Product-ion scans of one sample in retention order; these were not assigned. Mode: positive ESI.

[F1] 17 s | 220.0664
62.9825:12 80.9484:15 82.9455:6 87.9775:17 104.9926:21 159.0504:67 162.0501:11 177.0610:100 203.0389:11 220.0667:64

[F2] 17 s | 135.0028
62.9824:21 63.0072:1 89.0224:1 91.0546:12 92.0594:7 104.9925:2 119.0492:5 135.0028:100

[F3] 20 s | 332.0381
62.9825:6 143.0314:7 164.9194:14 169.9857:7 191.0406:6 211.0690:11 211.1052:18 211.9962:100 214.0059:6 332.0388:17

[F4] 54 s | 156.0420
72.9378:73 74.0970:7 90.9481:32 110.0717:18 113.9639:100 114.9662:9 115.9642:11 131.9743:61 132.9759:9 156.0420:69

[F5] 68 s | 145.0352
62.9298:3 84.9603:8 97.0081:9 118.0653:10 121.9664:16 122.0194:100 145.0351:4

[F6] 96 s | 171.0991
90.9037:29 107.9507:13 122.0196:24 125.9611:26 130.9666:23 131.9299:26 148.9771:100 149.9404:90 150.0144:39 155.1261:16

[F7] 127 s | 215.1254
62.0696:5 84.9604:25 157.0265:34 176.9382:17 194.9483:8 204.9318:8 215.1252:100

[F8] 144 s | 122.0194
62.9298:10 72.9378:8 78.9978:2 79.0185:3 88.0237:4 90.9484:4 97.0081:22 99.0037:3 116.9665:5 122.0195:100

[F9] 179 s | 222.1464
59.9935:5 84.9602:5 88.8725:5 119.0492:6 176.9803:9 187.2301:6 199.9962:15 222.1466:100

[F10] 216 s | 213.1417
84.9602:3 129.0480:27 131.0271:8 145.0427:39 147.0220:4 149.9402:4 179.1001:7 195.1313:21 197.1107:11 213.1417:100

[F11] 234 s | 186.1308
55.9352:22 56.9656:18 67.0933:19 77.0064:24 79.0216:77 84.9601:49 93.0370:67 95.0164:59 145.1042:34 163.1149:100

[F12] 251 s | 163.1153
72.9379:30 90.9483:14 105.0339:48 108.9587:5 113.9640:100 116.9665:10 131.9744:62 139.9823:28 140.0296:14 154.9903:7

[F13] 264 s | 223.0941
56.9656:12 84.9600:8 113.8853:7 157.0173:7 176.9803:32 182.9975:11 199.9974:28 201.0073:100 219.0173:71 223.0941:56

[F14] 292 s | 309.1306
69.9583:5 85.0319:7 309.1310:100

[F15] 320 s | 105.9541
56.9655:4 64.9280:100 65.0266:2 77.0152:2 78.9976:10 79.0547:2 83.8831:2 95.0493:3 97.0079:49 99.0039:4

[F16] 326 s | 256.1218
56.9657:5 84.9604:8 116.9719:6 140.0682:100 176.9376:7 204.9328:5 232.9281:8 233.1064:31 250.9393:8 251.1160:36

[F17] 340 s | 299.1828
69.8785:6 94.0580:7 168.1741:7 226.1024:9 229.1913:8 253.1782:14 276.1554:12 276.9489:8 299.1828:100

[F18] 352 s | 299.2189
145.8477:7 276.1549:15 299.2188:100

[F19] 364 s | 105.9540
56.9656:6 62.9296:2 64.9279:100 65.0267:3 78.9976:5 97.0080:35

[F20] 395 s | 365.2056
62.9825:11 77.9693:2 116.9922:2 172.0471:5 225.0852:3 243.0975:1 253.0806:8 347.1955:12 348.1996:1 365.2059:100

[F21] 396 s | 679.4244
105.9105:5 172.7918:5 341.1782:77 342.1823:7 359.1892:100 360.1912:11 377.1996:28 382.2069:7 446.0738:5 520.0056:6

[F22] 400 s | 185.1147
84.9603:100 102.9706:21 116.0015:9 120.9653:12 120.9809:11 143.9966:9 152.8782:7 162.0076:43 175.8830:6 185.1153:72

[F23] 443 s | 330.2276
153.0035:8 155.0189:18 171.0139:100 172.0144:5 194.9567:3 221.1023:5 223.1183:10 230.8853:3 239.1129:34 307.2121:17

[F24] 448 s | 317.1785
56.9656:9 88.0194:3 101.9025:4 228.8791:4 317.1783:100

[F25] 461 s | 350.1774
237.0568:6 305.1211:10 307.1354:39 309.1510:69 310.1541:8 325.1451:12 327.1615:100 328.1624:7 343.9539:5 350.1802:9

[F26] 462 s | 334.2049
56.0350:5 63.0919:5 66.8813:5 198.7877:6 287.9560:6 293.1779:14 311.1889:100 329.1988:22

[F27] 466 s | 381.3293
129.0479:14 145.0430:19 202.8914:5 381.3291:100

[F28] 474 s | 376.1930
237.0574:3 331.1344:4 333.1510:21 334.1686:6 335.1668:100 336.1699:11 351.1611:3 353.1789:4 376.1936:4

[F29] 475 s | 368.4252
68.0912:5 86.0602:9 125.1365:7 310.0681:8 368.4262:100

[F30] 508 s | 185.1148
106.9844:4 116.1076:6 120.9652:42 121.9665:8 143.9814:11 185.1148:100

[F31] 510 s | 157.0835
74.9383:31 92.9486:15 102.0918:5 115.9643:100 133.9748:45 148.0866:3 157.0835:15

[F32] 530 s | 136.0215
107.0858:4 107.1360:3 109.0761:11 127.0504:3 136.0215:100

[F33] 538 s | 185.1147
58.9517:3 71.9653:3 82.0656:3 120.9652:22 121.9665:10 143.9813:8 185.1149:100

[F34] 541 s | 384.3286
71.0055:4 80.9483:4 81.9395:4 92.0531:11 192.0890:4 200.0617:4 384.3287:100

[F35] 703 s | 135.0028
62.0473:5 64.9279:100 105.9538:8 123.9645:63 124.9680:8 129.0289:6 135.0031:8

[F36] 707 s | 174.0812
64.9280:2 150.9753:100 158.0711:2 174.0817:16

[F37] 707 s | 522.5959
90.9773:10 206.0860:9 298.3464:8 307.2493:8 431.7132:8 484.8166:8 522.5976:100

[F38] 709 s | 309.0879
121.9659:5 169.9894:3 204.0194:4 227.0350:12 228.0194:9 229.0139:10 251.0354:4 268.0616:100 269.0645:5 309.0889:13

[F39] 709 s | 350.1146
102.8829:5 160.9556:4 263.8657:5 268.0618:100 269.0650:5 309.0875:45 309.9785:5

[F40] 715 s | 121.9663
55.9351:10 70.9424:5 71.9299:3 71.9408:7 72.9376:100 88.9527:2 90.9480:49 99.9482:4 108.9584:12 113.9637:18

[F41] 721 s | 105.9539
56.9656:9 62.9298:3 64.9280:100 64.9554:4 65.9411:3 78.9976:2 97.0081:20

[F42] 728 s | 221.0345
84.9603:26 102.9707:5 120.9816:3 154.0283:11 196.9363:2 198.0185:100 221.0349:8

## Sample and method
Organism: Rattus norvegicus
Mass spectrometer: Q Exactive
Latitude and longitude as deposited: 42.06 N, 87.67 W
Material: blood plasma
Method: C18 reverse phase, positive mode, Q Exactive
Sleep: ad libitum
Strain: Sprague Dawley
Treatment: control diet
Extract: methanol-water methanol-water (4:1)
Time: time point 4
Title: ONR Primary - Stool and Plasma
